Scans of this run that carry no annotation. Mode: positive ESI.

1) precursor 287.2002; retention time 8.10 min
| m/z | rel. int. |
|---|---|
| 88.080 | 13 |
| 109.100 | 9 |
| 139.112 | 9 |
| 151.150 | 12 |
| 167.118 | 11 |
| 197.016 | 9 |
| 226.223 | 12 |
| 243.228 | 21 |
| 244.237 | 95 |
| 245.238 | 11 |
| 262.248 | 9 |
| 285.188 | 8 |
| 285.291 | 14 |
| 287.196 | 100 |

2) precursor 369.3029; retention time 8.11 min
| m/z | rel. int. |
|---|---|
| 168.022 | 11 |
| 281.180 | 30 |
| 287.195 | 26 |
| 299.190 | 56 |
| 307.171 | 10 |
| 310.123 | 12 |
| 317.199 | 41 |
| 327.228 | 100 |
| 328.231 | 43 |
| 338.114 | 14 |
| 339.244 | 13 |
| 365.400 | 9 |
| 367.186 | 12 |
| 367.277 | 10 |

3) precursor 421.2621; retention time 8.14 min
| m/z | rel. int. |
|---|---|
| 141.978 | 43 |
| 149.019 | 41 |
| 221.191 | 40 |
| 287.193 | 48 |
| 288.930 | 46 |
| 296.145 | 45 |
| 299.189 | 43 |
| 325.270 | 41 |
| 336.188 | 47 |
| 340.072 | 39 |
| 344.175 | 39 |
| 351.250 | 43 |
| 392.232 | 49 |
| 419.277 | 100 |

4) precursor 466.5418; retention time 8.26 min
| m/z | rel. int. |
|---|---|
| 251.181 | 77 |
| 258.106 | 94 |
| 287.190 | 72 |
| 289.142 | 73 |
| 295.151 | 77 |
| 300.198 | 70 |
| 305.009 | 100 |
| 328.233 | 78 |
| 341.239 | 70 |
| 365.264 | 89 |
| 393.355 | 75 |
| 401.263 | 98 |
| 427.156 | 70 |
| 464.373 | 81 |

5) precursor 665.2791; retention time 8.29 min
| m/z | rel. int. |
|---|---|
| 141.017 | 14 |
| 167.107 | 11 |
| 203.111 | 10 |
| 217.086 | 19 |
| 235.127 | 10 |
| 321.134 | 10 |
| 321.309 | 10 |
| 331.135 | 11 |
| 333.138 | 100 |
| 334.144 | 28 |
| 335.139 | 10 |
| 362.200 | 11 |
| 421.197 | 10 |
| 609.262 | 11 |

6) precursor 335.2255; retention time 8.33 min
| m/z | rel. int. |
|---|---|
| 96.996 | 22 |
| 135.003 | 24 |
| 149.128 | 22 |
| 197.154 | 22 |
| 206.124 | 20 |
| 209.794 | 22 |
| 221.228 | 21 |
| 223.096 | 42 |
| 251.130 | 22 |
| 286.155 | 21 |
| 305.164 | 21 |
| 333.171 | 23 |
| 333.239 | 94 |
| 333.273 | 100 |

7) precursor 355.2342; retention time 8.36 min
| m/z | rel. int. |
|---|---|
| 123.121 | 29 |
| 149.135 | 30 |
| 151.010 | 28 |
| 179.105 | 30 |
| 205.109 | 34 |
| 222.144 | 34 |
| 228.138 | 33 |
| 265.205 | 29 |
| 283.168 | 29 |
| 287.200 | 34 |
| 312.155 | 29 |
| 331.756 | 29 |
| 335.294 | 100 |
| 353.324 | 29 |

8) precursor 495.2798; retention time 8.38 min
| m/z | rel. int. |
|---|---|
| 160.036 | 62 |
| 168.067 | 66 |
| 236.132 | 65 |
| 257.214 | 66 |
| 261.072 | 72 |
| 284.177 | 70 |
| 358.299 | 63 |
| 411.075 | 68 |
| 431.166 | 75 |
| 452.130 | 70 |
| 469.245 | 70 |
| 491.815 | 66 |
| 493.325 | 100 |
| 493.440 | 65 |

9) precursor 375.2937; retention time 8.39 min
| m/z | rel. int. |
|---|---|
| 138.088 | 78 |
| 161.127 | 75 |
| 183.148 | 83 |
| 195.046 | 83 |
| 204.102 | 75 |
| 234.152 | 81 |
| 236.151 | 86 |
| 251.134 | 86 |
| 253.168 | 78 |
| 296.901 | 81 |
| 316.169 | 100 |
| 334.280 | 85 |
| 335.216 | 78 |
| 373.265 | 83 |

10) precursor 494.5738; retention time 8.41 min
| m/z | rel. int. |
|---|---|
| 111.119 | 11 |
| 216.112 | 10 |
| 258.032 | 8 |
| 288.920 | 12 |
| 332.134 | 8 |
| 336.215 | 9 |
| 357.237 | 8 |
| 365.197 | 9 |
| 383.138 | 9 |
| 419.737 | 12 |
| 451.320 | 11 |
| 492.291 | 8 |
| 492.805 | 8 |
| 494.568 | 100 |

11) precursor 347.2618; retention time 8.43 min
| m/z | rel. int. |
|---|---|
| 109.104 | 72 |
| 183.140 | 67 |
| 199.835 | 74 |
| 228.028 | 69 |
| 237.081 | 86 |
| 254.217 | 78 |
| 260.088 | 78 |
| 261.084 | 66 |
| 282.900 | 71 |
| 299.188 | 71 |
| 303.229 | 76 |
| 305.081 | 100 |
| 327.296 | 67 |
| 335.154 | 100 |

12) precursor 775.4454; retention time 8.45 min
| m/z | rel. int. |
|---|---|
| 176.838 | 2 |
| 226.953 | 3 |
| 300.143 | 3 |
| 329.070 | 2 |
| 399.211 | 100 |
| 400.213 | 25 |
| 401.099 | 2 |
| 401.206 | 15 |
| 402.208 | 2 |
| 403.209 | 3 |
| 461.271 | 2 |
| 463.312 | 3 |
| 722.361 | 2 |
| 772.490 | 2 |

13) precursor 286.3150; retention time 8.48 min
| m/z | rel. int. |
|---|---|
| 101.065 | 30 |
| 150.136 | 33 |
| 181.161 | 34 |
| 182.110 | 39 |
| 189.169 | 40 |
| 225.227 | 44 |
| 243.228 | 58 |
| 243.254 | 33 |
| 244.117 | 30 |
| 246.989 | 35 |
| 274.157 | 34 |
| 284.251 | 32 |
| 284.292 | 100 |
| 284.331 | 30 |

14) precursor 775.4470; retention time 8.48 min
| m/z | rel. int. |
|---|---|
| 156.139 | 14 |
| 226.952 | 15 |
| 233.051 | 10 |
| 265.063 | 9 |
| 333.266 | 10 |
| 399.211 | 100 |
| 400.210 | 28 |
| 401.215 | 12 |
| 451.187 | 10 |
| 465.340 | 10 |
| 466.418 | 12 |
| 561.331 | 10 |
| 711.816 | 10 |
| 773.363 | 15 |

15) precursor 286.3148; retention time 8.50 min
| m/z | rel. int. |
|---|---|
| 109.099 | 17 |
| 220.933 | 26 |
| 221.939 | 20 |
| 227.226 | 16 |
| 236.144 | 23 |
| 240.080 | 17 |
| 243.245 | 16 |
| 244.242 | 16 |
| 252.137 | 18 |
| 253.156 | 16 |
| 255.135 | 24 |
| 269.300 | 16 |
| 277.157 | 16 |
| 284.293 | 100 |

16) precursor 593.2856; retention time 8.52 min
| m/z | rel. int. |
|---|---|
| 239.184 | 8 |
| 279.111 | 8 |
| 288.919 | 8 |
| 434.245 | 9 |
| 507.792 | 8 |
| 519.285 | 8 |
| 521.790 | 8 |
| 533.250 | 31 |
| 534.253 | 8 |
| 545.510 | 9 |
| 551.423 | 9 |
| 590.360 | 11 |
| 590.415 | 11 |
| 593.278 | 100 |

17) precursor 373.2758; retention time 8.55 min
| m/z | rel. int. |
|---|---|
| 108.078 | 46 |
| 127.111 | 43 |
| 183.215 | 43 |
| 195.048 | 100 |
| 263.768 | 44 |
| 285.869 | 52 |
| 294.301 | 60 |
| 295.192 | 45 |
| 296.760 | 58 |
| 313.207 | 72 |
| 353.320 | 44 |
| 357.316 | 44 |
| 370.305 | 55 |
| 371.159 | 72 |

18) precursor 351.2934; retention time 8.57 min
| m/z | rel. int. |
|---|---|
| 91.049 | 52 |
| 161.137 | 47 |
| 163.113 | 52 |
| 181.196 | 51 |
| 229.803 | 56 |
| 234.018 | 48 |
| 241.213 | 50 |
| 295.295 | 54 |
| 310.225 | 45 |
| 315.175 | 61 |
| 333.282 | 65 |
| 335.292 | 100 |
| 349.183 | 76 |
| 349.269 | 79 |

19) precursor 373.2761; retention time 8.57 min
| m/z | rel. int. |
|---|---|
| 107.085 | 63 |
| 163.157 | 71 |
| 195.054 | 77 |
| 244.049 | 81 |
| 293.165 | 71 |
| 313.207 | 64 |
| 318.231 | 55 |
| 322.005 | 63 |
| 352.724 | 64 |
| 355.254 | 67 |
| 362.127 | 56 |
| 370.126 | 72 |
| 371.168 | 55 |
| 371.338 | 100 |

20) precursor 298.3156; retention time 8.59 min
| m/z | rel. int. |
|---|---|
| 162.096 | 4 |
| 185.116 | 3 |
| 194.194 | 4 |
| 217.026 | 4 |
| 227.892 | 4 |
| 228.231 | 22 |
| 232.934 | 4 |
| 257.189 | 4 |
| 257.246 | 5 |
| 273.133 | 3 |
| 276.260 | 4 |
| 278.191 | 5 |
| 283.255 | 5 |
| 298.311 | 100 |

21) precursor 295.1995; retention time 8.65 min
| m/z | rel. int. |
|---|---|
| 103.074 | 5 |
| 110.978 | 3 |
| 111.119 | 3 |
| 121.967 | 3 |
| 137.136 | 3 |
| 149.129 | 4 |
| 160.135 | 5 |
| 239.237 | 36 |
| 239.273 | 3 |
| 257.247 | 100 |
| 275.256 | 19 |
| 285.224 | 5 |
| 293.182 | 3 |
| 293.244 | 11 |

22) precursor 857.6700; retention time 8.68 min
| m/z | rel. int. |
|---|---|
| 163.070 | 6 |
| 216.033 | 7 |
| 301.210 | 100 |
| 302.217 | 25 |
| 363.128 | 6 |
| 376.291 | 6 |
| 502.251 | 8 |
| 556.431 | 6 |
| 558.284 | 5 |
| 601.314 | 5 |
| 656.226 | 6 |
| 750.457 | 6 |
| 796.339 | 6 |
| 855.450 | 9 |

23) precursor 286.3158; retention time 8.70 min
| m/z | rel. int. |
|---|---|
| 112.119 | 36 |
| 117.079 | 40 |
| 140.108 | 29 |
| 144.098 | 32 |
| 243.229 | 31 |
| 248.175 | 27 |
| 249.167 | 28 |
| 268.295 | 35 |
| 284.156 | 32 |
| 284.258 | 31 |
| 284.291 | 100 |

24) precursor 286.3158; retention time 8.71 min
| m/z | rel. int. |
|---|---|
| 97.100 | 20 |
| 113.065 | 18 |
| 113.139 | 18 |
| 118.971 | 23 |
| 171.135 | 17 |
| 175.038 | 21 |
| 180.009 | 21 |
| 208.014 | 19 |
| 220.930 | 17 |
| 223.067 | 18 |
| 234.085 | 17 |
| 241.068 | 20 |
| 268.302 | 18 |
| 284.293 | 100 |

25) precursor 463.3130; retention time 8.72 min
| m/z | rel. int. |
|---|---|
| 94.954 | 57 |
| 106.898 | 58 |
| 147.082 | 53 |
| 208.997 | 58 |
| 235.130 | 72 |
| 261.157 | 58 |
| 263.167 | 55 |
| 303.249 | 64 |
| 313.228 | 100 |
| 349.413 | 54 |
| 351.182 | 69 |
| 395.276 | 81 |
| 425.167 | 64 |
| 437.202 | 57 |

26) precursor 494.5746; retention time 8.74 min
| m/z | rel. int. |
|---|---|
| 111.116 | 76 |
| 139.109 | 66 |
| 183.062 | 72 |
| 217.081 | 77 |
| 249.100 | 70 |
| 270.313 | 75 |
| 302.214 | 100 |
| 308.213 | 79 |
| 339.762 | 77 |
| 378.208 | 75 |
| 415.288 | 70 |
| 434.701 | 72 |
| 475.337 | 92 |
| 491.296 | 87 |

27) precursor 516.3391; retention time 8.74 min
| m/z | rel. int. |
|---|---|
| 105.070 | 15 |
| 139.072 | 17 |
| 201.116 | 16 |
| 220.132 | 23 |
| 221.227 | 30 |
| 239.236 | 73 |
| 240.239 | 42 |
| 257.249 | 100 |
| 258.251 | 42 |
| 275.258 | 18 |
| 344.203 | 20 |
| 425.249 | 16 |
| 514.323 | 16 |
| 514.403 | 22 |

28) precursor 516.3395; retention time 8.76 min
| m/z | rel. int. |
|---|---|
| 174.126 | 30 |
| 183.038 | 19 |
| 202.124 | 56 |
| 221.229 | 23 |
| 239.238 | 100 |
| 257.248 | 72 |
| 266.147 | 20 |
| 275.258 | 37 |
| 279.121 | 29 |
| 360.750 | 19 |
| 404.203 | 23 |
| 414.267 | 20 |
| 456.317 | 25 |
| 458.293 | 20 |

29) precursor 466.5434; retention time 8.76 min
| m/z | rel. int. |
|---|---|
| 173.018 | 32 |
| 221.115 | 46 |
| 226.031 | 31 |
| 226.078 | 38 |
| 249.147 | 100 |
| 254.135 | 32 |
| 257.246 | 96 |
| 313.225 | 36 |
| 321.202 | 32 |
| 390.861 | 43 |
| 413.345 | 33 |
| 463.304 | 36 |
| 463.337 | 50 |
| 464.303 | 91 |

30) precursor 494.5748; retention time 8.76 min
| m/z | rel. int. |
|---|---|
| 97.102 | 75 |
| 109.102 | 53 |
| 163.141 | 65 |
| 179.105 | 68 |
| 248.153 | 54 |
| 253.095 | 53 |
| 266.147 | 52 |
| 279.101 | 54 |
| 302.210 | 52 |
| 320.760 | 56 |
| 380.262 | 61 |
| 430.286 | 100 |
| 434.369 | 53 |
| 491.359 | 67 |

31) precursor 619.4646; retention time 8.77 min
| m/z | rel. int. |
|---|---|
| 137.099 | 32 |
| 276.197 | 32 |
| 291.189 | 33 |
| 293.205 | 38 |
| 310.236 | 37 |
| 349.237 | 38 |
| 360.274 | 31 |
| 381.205 | 31 |
| 475.832 | 35 |
| 509.474 | 30 |
| 531.341 | 35 |
| 616.439 | 39 |
| 617.388 | 51 |
| 617.425 | 100 |

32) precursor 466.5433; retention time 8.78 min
| m/z | rel. int. |
|---|---|
| 135.054 | 37 |
| 139.084 | 29 |
| 239.159 | 24 |
| 241.111 | 27 |
| 257.096 | 26 |
| 257.246 | 59 |
| 267.166 | 24 |
| 305.255 | 24 |
| 335.287 | 58 |
| 352.290 | 28 |
| 451.334 | 34 |
| 463.302 | 100 |
| 464.305 | 50 |
| 464.503 | 27 |

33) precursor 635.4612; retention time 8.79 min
| m/z | rel. int. |
|---|---|
| 138.031 | 64 |
| 211.060 | 76 |
| 294.208 | 46 |
| 295.191 | 100 |
| 301.208 | 49 |
| 313.210 | 45 |
| 337.159 | 49 |
| 421.259 | 45 |
| 491.331 | 57 |
| 521.377 | 64 |
| 533.348 | 72 |
| 551.440 | 49 |
| 617.444 | 48 |
| 632.416 | 65 |

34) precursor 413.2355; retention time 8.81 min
| m/z | rel. int. |
|---|---|
| 413.229 | 100 |
| 413.277 | 1 |

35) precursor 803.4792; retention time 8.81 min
| m/z | rel. int. |
|---|---|
| 413.227 | 100 |
| 414.230 | 29 |
| 415.223 | 10 |
| 416.228 | 2 |

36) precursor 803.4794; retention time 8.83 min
| m/z | rel. int. |
|---|---|
| 413.227 | 100 |
| 414.230 | 17 |
| 415.224 | 11 |
| 416.227 | 4 |

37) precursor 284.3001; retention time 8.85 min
| m/z | rel. int. |
|---|---|
| 49.943 | 47 |
| 111.123 | 61 |
| 137.875 | 44 |
| 164.147 | 48 |
| 177.165 | 52 |
| 195.174 | 45 |
| 214.219 | 47 |
| 230.051 | 45 |
| 235.158 | 48 |
| 241.989 | 51 |
| 247.243 | 100 |
| 263.171 | 45 |
| 265.257 | 98 |
| 272.184 | 60 |

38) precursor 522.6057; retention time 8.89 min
| m/z | rel. int. |
|---|---|
| 133.068 | 10 |
| 159.106 | 10 |
| 245.219 | 9 |
| 254.144 | 9 |
| 270.087 | 9 |
| 321.241 | 10 |
| 322.180 | 12 |
| 341.128 | 9 |
| 371.126 | 9 |
| 448.313 | 10 |
| 483.348 | 16 |
| 519.323 | 15 |
| 520.374 | 9 |
| 522.599 | 100 |

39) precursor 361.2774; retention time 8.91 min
| m/z | rel. int. |
|---|---|
| 167.127 | 69 |
| 189.071 | 82 |
| 263.132 | 75 |
| 263.206 | 69 |
| 293.216 | 69 |
| 297.209 | 65 |
| 305.243 | 100 |
| 305.270 | 90 |
| 306.351 | 76 |
| 313.205 | 74 |
| 314.039 | 72 |
| 319.251 | 75 |
| 320.293 | 78 |
| 359.331 | 69 |

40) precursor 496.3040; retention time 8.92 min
| m/z | rel. int. |
|---|---|
| 146.114 | 3 |
| 217.117 | 2 |
| 226.949 | 4 |
| 301.281 | 3 |
| 426.810 | 2 |
| 452.319 | 3 |
| 469.762 | 2 |
| 469.827 | 2 |
| 477.355 | 4 |
| 479.335 | 2 |
| 480.331 | 2 |
| 487.544 | 2 |
| 493.378 | 4 |
| 494.565 | 100 |

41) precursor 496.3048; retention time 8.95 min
| m/z | rel. int. |
|---|---|
| 95.088 | 4 |
| 120.054 | 3 |
| 226.955 | 5 |
| 236.771 | 3 |
| 242.844 | 3 |
| 246.079 | 3 |
| 362.925 | 3 |
| 389.320 | 4 |
| 408.283 | 3 |
| 439.193 | 3 |
| 479.327 | 8 |
| 493.325 | 4 |
| 494.342 | 4 |
| 494.564 | 100 |

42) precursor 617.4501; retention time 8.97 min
| m/z | rel. int. |
|---|---|
| 86.069 | 56 |
| 122.035 | 54 |
| 211.056 | 51 |
| 224.100 | 53 |
| 301.181 | 58 |
| 317.150 | 100 |
| 339.226 | 80 |
| 347.214 | 50 |
| 364.266 | 56 |
| 527.222 | 53 |
| 547.340 | 52 |
| 550.373 | 51 |
| 613.391 | 54 |
| 615.457 | 64 |

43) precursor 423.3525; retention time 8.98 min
| m/z | rel. int. |
|---|---|
| 95.086 | 40 |
| 163.014 | 37 |
| 171.078 | 38 |
| 257.160 | 37 |
| 285.728 | 40 |
| 287.173 | 43 |
| 295.199 | 44 |
| 298.084 | 37 |
| 313.206 | 100 |
| 331.216 | 64 |
| 339.220 | 51 |
| 381.305 | 47 |
| 421.204 | 39 |
| 421.330 | 46 |

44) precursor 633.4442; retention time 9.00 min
| m/z | rel. int. |
|---|---|
| 195.082 | 37 |
| 211.062 | 43 |
| 225.078 | 53 |
| 291.195 | 100 |
| 295.155 | 39 |
| 347.218 | 50 |
| 363.210 | 42 |
| 419.242 | 65 |
| 421.259 | 54 |
| 433.260 | 53 |
| 490.364 | 37 |
| 552.433 | 49 |
| 559.359 | 44 |
| 615.413 | 39 |

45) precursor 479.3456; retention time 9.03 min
| m/z | rel. int. |
|---|---|
| 124.006 | 48 |
| 137.138 | 41 |
| 168.065 | 100 |
| 308.276 | 41 |
| 331.148 | 48 |
| 404.149 | 48 |
| 421.238 | 46 |
| 433.325 | 55 |
| 436.366 | 41 |
| 439.316 | 66 |
| 441.304 | 52 |
| 461.322 | 60 |
| 463.340 | 46 |
| 477.296 | 64 |

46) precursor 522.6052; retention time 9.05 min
| m/z | rel. int. |
|---|---|
| 238.086 | 84 |
| 241.204 | 72 |
| 256.255 | 80 |
| 265.124 | 72 |
| 270.163 | 74 |
| 270.313 | 74 |
| 314.166 | 74 |
| 323.180 | 85 |
| 487.227 | 72 |
| 519.298 | 74 |
| 519.353 | 100 |
| 519.393 | 95 |
| 520.327 | 80 |
| 520.836 | 75 |

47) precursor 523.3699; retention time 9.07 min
| m/z | rel. int. |
|---|---|
| 150.067 | 50 |
| 189.090 | 46 |
| 239.165 | 44 |
| 241.052 | 48 |
| 254.839 | 47 |
| 255.087 | 48 |
| 263.161 | 70 |
| 277.087 | 74 |
| 313.207 | 44 |
| 396.240 | 53 |
| 461.822 | 47 |
| 520.588 | 66 |
| 521.341 | 100 |
| 521.424 | 62 |

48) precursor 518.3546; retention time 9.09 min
| m/z | rel. int. |
|---|---|
| 163.057 | 36 |
| 180.957 | 40 |
| 208.054 | 34 |
| 221.066 | 61 |
| 267.143 | 36 |
| 276.086 | 100 |
| 290.100 | 47 |
| 314.850 | 33 |
| 315.230 | 35 |
| 360.720 | 33 |
| 381.282 | 34 |
| 381.309 | 40 |
| 500.328 | 73 |
| 501.341 | 47 |

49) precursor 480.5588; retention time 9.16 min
| m/z | rel. int. |
|---|---|
| 140.069 | 74 |
| 168.072 | 65 |
| 173.093 | 74 |
| 242.290 | 65 |
| 284.804 | 89 |
| 341.246 | 83 |
| 348.291 | 65 |
| 361.299 | 80 |
| 373.264 | 67 |
| 400.247 | 68 |
| 413.221 | 77 |
| 441.690 | 79 |
| 456.234 | 71 |
| 478.315 | 100 |

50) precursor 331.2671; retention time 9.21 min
| m/z | rel. int. |
|---|---|
| 261.132 | 53 |
| 271.274 | 64 |
| 288.155 | 46 |
| 289.159 | 54 |
| 302.114 | 54 |
| 308.336 | 48 |
| 309.214 | 100 |
| 310.222 | 48 |
| 313.292 | 56 |
| 317.246 | 98 |
| 325.251 | 47 |
| 327.217 | 56 |
| 328.237 | 49 |
| 329.283 | 53 |

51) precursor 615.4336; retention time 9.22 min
| m/z | rel. int. |
|---|---|
| 121.106 | 26 |
| 198.100 | 29 |
| 256.276 | 42 |
| 257.106 | 28 |
| 291.195 | 100 |
| 315.151 | 30 |
| 342.313 | 35 |
| 347.220 | 33 |
| 440.353 | 26 |
| 468.324 | 29 |
| 582.864 | 32 |
| 613.368 | 32 |
| 613.399 | 36 |
| 613.437 | 38 |

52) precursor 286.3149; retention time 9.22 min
| m/z | rel. int. |
|---|---|
| 112.991 | 41 |
| 116.087 | 40 |
| 123.124 | 31 |
| 127.154 | 36 |
| 150.141 | 38 |
| 161.138 | 29 |
| 182.156 | 31 |
| 185.041 | 29 |
| 198.061 | 29 |
| 202.975 | 31 |
| 207.137 | 33 |
| 267.875 | 31 |
| 271.204 | 37 |
| 284.293 | 100 |

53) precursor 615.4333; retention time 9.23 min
| m/z | rel. int. |
|---|---|
| 123.121 | 24 |
| 218.085 | 20 |
| 251.197 | 23 |
| 289.136 | 21 |
| 291.191 | 46 |
| 327.245 | 26 |
| 332.265 | 25 |
| 347.218 | 100 |
| 348.227 | 21 |
| 359.332 | 24 |
| 447.341 | 21 |
| 498.114 | 24 |
| 613.322 | 28 |
| 613.416 | 27 |

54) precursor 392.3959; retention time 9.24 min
| m/z | rel. int. |
|---|---|
| 121.101 | 25 |
| 130.163 | 30 |
| 131.163 | 23 |
| 226.214 | 24 |
| 240.756 | 23 |
| 309.211 | 100 |
| 315.221 | 27 |
| 327.221 | 68 |
| 327.264 | 24 |
| 331.217 | 26 |
| 345.226 | 52 |
| 367.334 | 25 |
| 377.184 | 25 |
| 377.319 | 58 |

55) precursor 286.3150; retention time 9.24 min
| m/z | rel. int. |
|---|---|
| 99.117 | 8 |
| 106.066 | 9 |
| 141.052 | 9 |
| 142.170 | 8 |
| 169.194 | 9 |
| 175.871 | 8 |
| 198.140 | 9 |
| 207.212 | 9 |
| 265.967 | 9 |
| 268.298 | 13 |
| 268.325 | 9 |
| 284.299 | 25 |
| 284.336 | 9 |
| 286.311 | 100 |

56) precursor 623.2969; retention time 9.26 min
| m/z | rel. int. |
|---|---|
| 157.102 | 28 |
| 226.950 | 24 |
| 325.287 | 28 |
| 365.319 | 28 |
| 383.329 | 24 |
| 518.256 | 27 |
| 545.257 | 100 |
| 546.257 | 46 |
| 547.262 | 25 |
| 573.249 | 31 |
| 605.264 | 50 |
| 620.453 | 36 |
| 621.389 | 31 |
| 621.458 | 35 |

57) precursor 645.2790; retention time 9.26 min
| m/z | rel. int. |
|---|---|
| 108.092 | 46 |
| 191.117 | 44 |
| 269.238 | 44 |
| 271.079 | 36 |
| 359.184 | 37 |
| 377.095 | 39 |
| 584.385 | 42 |
| 585.249 | 100 |
| 586.260 | 71 |
| 613.237 | 73 |
| 627.262 | 47 |
| 628.259 | 39 |
| 642.417 | 42 |
| 643.354 | 40 |

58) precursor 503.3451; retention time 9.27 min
| m/z | rel. int. |
|---|---|
| 152.006 | 42 |
| 184.892 | 66 |
| 211.218 | 37 |
| 233.085 | 38 |
| 313.278 | 38 |
| 342.217 | 40 |
| 352.806 | 39 |
| 370.330 | 56 |
| 371.230 | 39 |
| 374.241 | 40 |
| 463.306 | 53 |
| 500.372 | 38 |
| 500.519 | 61 |
| 501.355 | 100 |

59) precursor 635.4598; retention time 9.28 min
| m/z | rel. int. |
|---|---|
| 226.954 | 7 |
| 291.194 | 9 |
| 349.159 | 7 |
| 351.283 | 8 |
| 419.244 | 10 |
| 421.261 | 14 |
| 503.287 | 7 |
| 504.300 | 9 |
| 505.313 | 54 |
| 506.316 | 13 |
| 531.330 | 30 |
| 532.335 | 12 |
| 533.343 | 7 |
| 633.433 | 100 |

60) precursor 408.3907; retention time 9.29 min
| m/z | rel. int. |
|---|---|
| 128.142 | 19 |
| 130.158 | 100 |
| 147.084 | 16 |
| 150.194 | 15 |
| 223.094 | 16 |
| 266.248 | 16 |
| 267.248 | 17 |
| 268.265 | 16 |
| 282.236 | 16 |
| 284.257 | 43 |
| 327.187 | 22 |
| 392.390 | 25 |
| 406.223 | 16 |
| 406.327 | 38 |

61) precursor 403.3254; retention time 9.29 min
| m/z | rel. int. |
|---|---|
| 110.104 | 32 |
| 197.138 | 32 |
| 199.143 | 32 |
| 227.823 | 41 |
| 264.211 | 35 |
| 272.260 | 34 |
| 277.250 | 32 |
| 336.182 | 35 |
| 361.308 | 46 |
| 363.280 | 39 |
| 365.293 | 39 |
| 365.322 | 38 |
| 383.328 | 100 |
| 384.335 | 65 |

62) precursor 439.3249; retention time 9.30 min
| m/z | rel. int. |
|---|---|
| 112.945 | 43 |
| 121.103 | 40 |
| 149.095 | 60 |
| 149.150 | 39 |
| 163.141 | 33 |
| 200.201 | 33 |
| 245.194 | 36 |
| 275.209 | 36 |
| 301.208 | 32 |
| 302.304 | 43 |
| 309.210 | 37 |
| 328.216 | 49 |
| 356.189 | 34 |
| 437.319 | 100 |

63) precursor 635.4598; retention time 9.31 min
| m/z | rel. int. |
|---|---|
| 226.948 | 15 |
| 251.091 | 16 |
| 362.926 | 12 |
| 419.244 | 25 |
| 421.256 | 21 |
| 430.918 | 17 |
| 503.298 | 15 |
| 504.305 | 19 |
| 505.313 | 56 |
| 506.319 | 15 |
| 531.327 | 47 |
| 532.331 | 17 |
| 633.433 | 100 |
| 633.514 | 15 |

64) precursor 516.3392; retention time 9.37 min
| m/z | rel. int. |
|---|---|
| 162.013 | 50 |
| 173.153 | 32 |
| 190.037 | 35 |
| 219.048 | 71 |
| 242.924 | 40 |
| 271.255 | 57 |
| 274.069 | 47 |
| 275.062 | 51 |
| 318.241 | 32 |
| 352.219 | 33 |
| 448.373 | 100 |
| 449.385 | 45 |
| 498.325 | 52 |
| 513.360 | 40 |

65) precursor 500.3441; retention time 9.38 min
| m/z | rel. int. |
|---|---|
| 226.952 | 95 |
| 257.249 | 44 |
| 275.266 | 45 |
| 296.335 | 52 |
| 341.216 | 45 |
| 357.218 | 49 |
| 459.322 | 100 |
| 461.326 | 45 |
| 465.344 | 45 |
| 468.344 | 50 |
| 480.391 | 50 |
| 497.334 | 51 |
| 498.353 | 47 |
| 498.401 | 55 |

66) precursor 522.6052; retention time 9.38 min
| m/z | rel. int. |
|---|---|
| 123.117 | 47 |
| 143.108 | 40 |
| 174.157 | 37 |
| 235.129 | 37 |
| 316.002 | 42 |
| 327.299 | 39 |
| 379.342 | 39 |
| 383.964 | 36 |
| 442.258 | 36 |
| 453.332 | 100 |
| 454.331 | 75 |
| 454.366 | 47 |
| 456.774 | 40 |
| 519.547 | 66 |

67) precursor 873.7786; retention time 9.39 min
| m/z | rel. int. |
|---|---|
| 163.149 | 9 |
| 248.196 | 10 |
| 262.919 | 10 |
| 276.243 | 8 |
| 318.240 | 83 |
| 319.239 | 18 |
| 341.249 | 9 |
| 431.372 | 11 |
| 443.674 | 10 |
| 448.375 | 100 |
| 449.380 | 35 |
| 450.389 | 13 |
| 628.283 | 9 |
| 869.651 | 12 |

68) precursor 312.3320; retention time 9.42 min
| m/z | rel. int. |
|---|---|
| 160.030 | 77 |
| 211.061 | 63 |
| 228.105 | 65 |
| 234.283 | 74 |
| 235.130 | 83 |
| 236.248 | 68 |
| 266.171 | 77 |
| 269.176 | 77 |
| 271.267 | 100 |
| 280.706 | 73 |
| 287.190 | 65 |
| 288.053 | 76 |
| 310.188 | 68 |
| 310.300 | 80 |

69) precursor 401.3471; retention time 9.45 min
| m/z | rel. int. |
|---|---|
| 133.102 | 32 |
| 137.133 | 22 |
| 163.111 | 22 |
| 175.150 | 26 |
| 177.162 | 26 |
| 194.199 | 22 |
| 207.213 | 28 |
| 219.214 | 29 |
| 357.316 | 41 |
| 365.317 | 54 |
| 366.320 | 42 |
| 383.333 | 100 |
| 384.330 | 53 |
| 399.247 | 34 |

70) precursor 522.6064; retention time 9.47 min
| m/z | rel. int. |
|---|---|
| 143.084 | 53 |
| 151.046 | 48 |
| 181.091 | 48 |
| 191.182 | 49 |
| 237.160 | 54 |
| 270.317 | 54 |
| 271.318 | 49 |
| 293.121 | 51 |
| 369.181 | 66 |
| 407.331 | 52 |
| 478.365 | 52 |
| 491.337 | 51 |
| 519.370 | 53 |
| 520.560 | 100 |

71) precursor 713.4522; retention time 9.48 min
| m/z | rel. int. |
|---|---|
| 123.924 | 86 |
| 125.058 | 86 |
| 146.121 | 75 |
| 158.965 | 78 |
| 233.994 | 76 |
| 286.300 | 81 |
| 295.171 | 83 |
| 329.994 | 100 |
| 333.956 | 85 |
| 430.232 | 97 |
| 517.381 | 83 |
| 535.334 | 80 |
| 695.612 | 83 |
| 711.408 | 76 |

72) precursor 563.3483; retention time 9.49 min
| m/z | rel. int. |
|---|---|
| 134.091 | 20 |
| 158.963 | 30 |
| 212.964 | 19 |
| 216.077 | 20 |
| 226.953 | 19 |
| 288.920 | 23 |
| 320.210 | 21 |
| 358.151 | 29 |
| 362.929 | 37 |
| 443.246 | 20 |
| 525.381 | 19 |
| 560.384 | 98 |
| 561.388 | 100 |
| 561.445 | 49 |

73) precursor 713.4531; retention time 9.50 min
| m/z | rel. int. |
|---|---|
| 158.962 | 47 |
| 174.038 | 51 |
| 185.010 | 66 |
| 226.952 | 100 |
| 235.105 | 54 |
| 356.105 | 49 |
| 357.200 | 51 |
| 386.244 | 48 |
| 438.250 | 49 |
| 513.104 | 52 |
| 599.932 | 52 |
| 675.565 | 50 |
| 710.663 | 54 |
| 711.431 | 48 |

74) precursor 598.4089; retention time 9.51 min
| m/z | rel. int. |
|---|---|
| 146.103 | 84 |
| 155.105 | 72 |
| 171.106 | 70 |
| 173.161 | 100 |
| 213.077 | 82 |
| 229.110 | 70 |
| 235.130 | 90 |
| 266.122 | 84 |
| 313.041 | 72 |
| 386.204 | 70 |
| 400.321 | 77 |
| 562.716 | 88 |
| 595.909 | 98 |
| 596.456 | 70 |

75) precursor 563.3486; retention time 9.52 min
| m/z | rel. int. |
|---|---|
| 243.793 | 4 |
| 311.167 | 4 |
| 335.251 | 4 |
| 341.307 | 4 |
| 362.922 | 9 |
| 414.051 | 4 |
| 430.911 | 5 |
| 443.375 | 5 |
| 448.258 | 6 |
| 485.326 | 5 |
| 528.312 | 4 |
| 542.297 | 4 |
| 560.391 | 100 |
| 561.391 | 64 |

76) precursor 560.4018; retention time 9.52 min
| m/z | rel. int. |
|---|---|
| 184.105 | 66 |
| 224.130 | 100 |
| 342.278 | 58 |
| 356.908 | 74 |
| 361.237 | 61 |
| 407.282 | 60 |
| 431.958 | 61 |
| 449.265 | 62 |
| 454.067 | 63 |
| 517.624 | 61 |
| 518.385 | 66 |
| 524.343 | 69 |
| 557.385 | 63 |
| 558.369 | 60 |

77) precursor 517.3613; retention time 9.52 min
| m/z | rel. int. |
|---|---|
| 168.064 | 40 |
| 175.109 | 39 |
| 226.949 | 41 |
| 274.069 | 35 |
| 283.063 | 54 |
| 289.053 | 49 |
| 349.769 | 39 |
| 358.858 | 39 |
| 451.219 | 43 |
| 499.326 | 40 |
| 501.391 | 48 |
| 514.253 | 45 |
| 514.307 | 39 |
| 515.357 | 100 |

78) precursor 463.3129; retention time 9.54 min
| m/z | rel. int. |
|---|---|
| 95.033 | 37 |
| 141.892 | 40 |
| 174.833 | 30 |
| 242.206 | 100 |
| 242.288 | 84 |
| 270.236 | 41 |
| 316.724 | 31 |
| 322.343 | 38 |
| 336.279 | 30 |
| 361.135 | 31 |
| 402.283 | 30 |
| 421.307 | 30 |
| 443.283 | 40 |
| 461.323 | 34 |

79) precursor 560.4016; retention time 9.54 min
| m/z | rel. int. |
|---|---|
| 107.085 | 67 |
| 151.075 | 69 |
| 172.050 | 76 |
| 188.103 | 84 |
| 193.116 | 57 |
| 225.128 | 59 |
| 235.127 | 64 |
| 280.139 | 67 |
| 288.924 | 100 |
| 326.203 | 60 |
| 375.288 | 69 |
| 487.419 | 61 |
| 558.399 | 76 |
| 558.554 | 61 |

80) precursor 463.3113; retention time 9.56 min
| m/z | rel. int. |
|---|---|
| 135.052 | 56 |
| 166.062 | 61 |
| 215.925 | 57 |
| 254.316 | 67 |
| 280.899 | 64 |
| 294.188 | 56 |
| 298.278 | 100 |
| 331.764 | 62 |
| 347.267 | 58 |
| 378.928 | 68 |
| 391.939 | 61 |
| 401.055 | 61 |
| 407.247 | 61 |
| 461.340 | 88 |

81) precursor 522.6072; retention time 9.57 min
| m/z | rel. int. |
|---|---|
| 173.093 | 65 |
| 185.902 | 64 |
| 192.103 | 64 |
| 200.944 | 65 |
| 203.108 | 64 |
| 210.865 | 67 |
| 260.887 | 71 |
| 267.189 | 67 |
| 285.103 | 65 |
| 297.106 | 74 |
| 299.223 | 68 |
| 349.075 | 85 |
| 421.242 | 67 |
| 520.579 | 100 |

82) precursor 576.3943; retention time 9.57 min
| m/z | rel. int. |
|---|---|
| 165.987 | 63 |
| 207.103 | 47 |
| 208.218 | 61 |
| 288.861 | 56 |
| 288.929 | 53 |
| 311.137 | 51 |
| 321.173 | 74 |
| 369.422 | 56 |
| 393.406 | 50 |
| 424.368 | 57 |
| 439.147 | 53 |
| 507.358 | 51 |
| 524.343 | 61 |
| 573.410 | 100 |

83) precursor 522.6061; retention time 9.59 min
| m/z | rel. int. |
|---|---|
| 145.098 | 50 |
| 161.099 | 54 |
| 163.078 | 53 |
| 233.161 | 50 |
| 313.134 | 61 |
| 320.861 | 61 |
| 343.256 | 51 |
| 353.248 | 59 |
| 380.281 | 56 |
| 393.284 | 51 |
| 472.816 | 58 |
| 507.336 | 54 |
| 519.470 | 50 |
| 520.574 | 100 |

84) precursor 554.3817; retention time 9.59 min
| m/z | rel. int. |
|---|---|
| 139.079 | 33 |
| 155.063 | 28 |
| 182.089 | 28 |
| 239.049 | 27 |
| 313.130 | 27 |
| 316.158 | 31 |
| 332.304 | 27 |
| 379.157 | 32 |
| 392.282 | 30 |
| 442.230 | 28 |
| 509.393 | 30 |
| 515.216 | 27 |
| 551.352 | 100 |
| 552.379 | 53 |

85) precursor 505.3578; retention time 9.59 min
| m/z | rel. int. |
|---|---|
| 135.948 | 63 |
| 166.164 | 72 |
| 184.886 | 63 |
| 187.144 | 72 |
| 192.103 | 75 |
| 200.150 | 72 |
| 249.151 | 63 |
| 270.320 | 71 |
| 409.181 | 69 |
| 418.490 | 72 |
| 461.327 | 65 |
| 462.302 | 74 |
| 503.342 | 93 |
| 503.412 | 100 |

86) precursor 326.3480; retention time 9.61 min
| m/z | rel. int. |
|---|---|
| 88.078 | 11 |
| 102.091 | 15 |
| 116.106 | 14 |
| 171.161 | 10 |
| 213.877 | 10 |
| 245.097 | 10 |
| 252.978 | 11 |
| 256.264 | 100 |
| 257.266 | 23 |
| 285.276 | 15 |
| 286.287 | 11 |
| 291.695 | 11 |
| 312.032 | 9 |
| 324.319 | 15 |

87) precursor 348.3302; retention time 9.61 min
| m/z | rel. int. |
|---|---|
| 163.157 | 66 |
| 168.982 | 77 |
| 171.013 | 100 |
| 183.100 | 62 |
| 214.880 | 64 |
| 223.983 | 62 |
| 239.138 | 98 |
| 302.020 | 80 |
| 302.882 | 93 |
| 319.240 | 93 |
| 336.145 | 70 |
| 343.156 | 64 |
| 346.352 | 79 |

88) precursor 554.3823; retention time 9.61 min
| m/z | rel. int. |
|---|---|
| 90.987 | 7 |
| 181.046 | 7 |
| 221.143 | 8 |
| 283.131 | 6 |
| 341.202 | 8 |
| 352.189 | 6 |
| 405.262 | 7 |
| 533.559 | 6 |
| 543.402 | 6 |
| 551.350 | 11 |
| 551.630 | 14 |
| 552.400 | 16 |
| 552.849 | 7 |
| 554.376 | 100 |

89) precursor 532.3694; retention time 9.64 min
| m/z | rel. int. |
|---|---|
| 97.030 | 43 |
| 135.056 | 37 |
| 137.061 | 40 |
| 165.083 | 45 |
| 186.084 | 45 |
| 210.071 | 37 |
| 349.811 | 43 |
| 422.370 | 42 |
| 423.315 | 42 |
| 433.337 | 39 |
| 469.097 | 43 |
| 529.373 | 100 |
| 530.287 | 40 |
| 530.390 | 93 |

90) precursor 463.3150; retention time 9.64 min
| m/z | rel. int. |
|---|---|
| 95.051 | 78 |
| 141.132 | 75 |
| 165.089 | 61 |
| 193.158 | 73 |
| 214.180 | 55 |
| 235.136 | 100 |
| 256.086 | 66 |
| 305.196 | 65 |
| 385.260 | 56 |
| 399.363 | 79 |
| 399.658 | 60 |
| 422.305 | 65 |
| 456.510 | 62 |
| 461.366 | 61 |

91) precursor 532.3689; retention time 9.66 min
| m/z | rel. int. |
|---|---|
| 133.089 | 52 |
| 209.077 | 60 |
| 221.145 | 100 |
| 254.139 | 56 |
| 311.930 | 60 |
| 333.186 | 57 |
| 401.225 | 68 |
| 463.303 | 60 |
| 475.363 | 65 |
| 487.117 | 61 |
| 527.801 | 73 |
| 527.961 | 56 |
| 529.888 | 75 |
| 530.383 | 89 |

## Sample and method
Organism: Cyanobacteria
MS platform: maXis
Preparation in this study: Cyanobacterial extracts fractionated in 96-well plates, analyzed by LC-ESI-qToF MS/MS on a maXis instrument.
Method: LC-ESI-qToF MS/MS, maXis
Title: Cyanobacteria
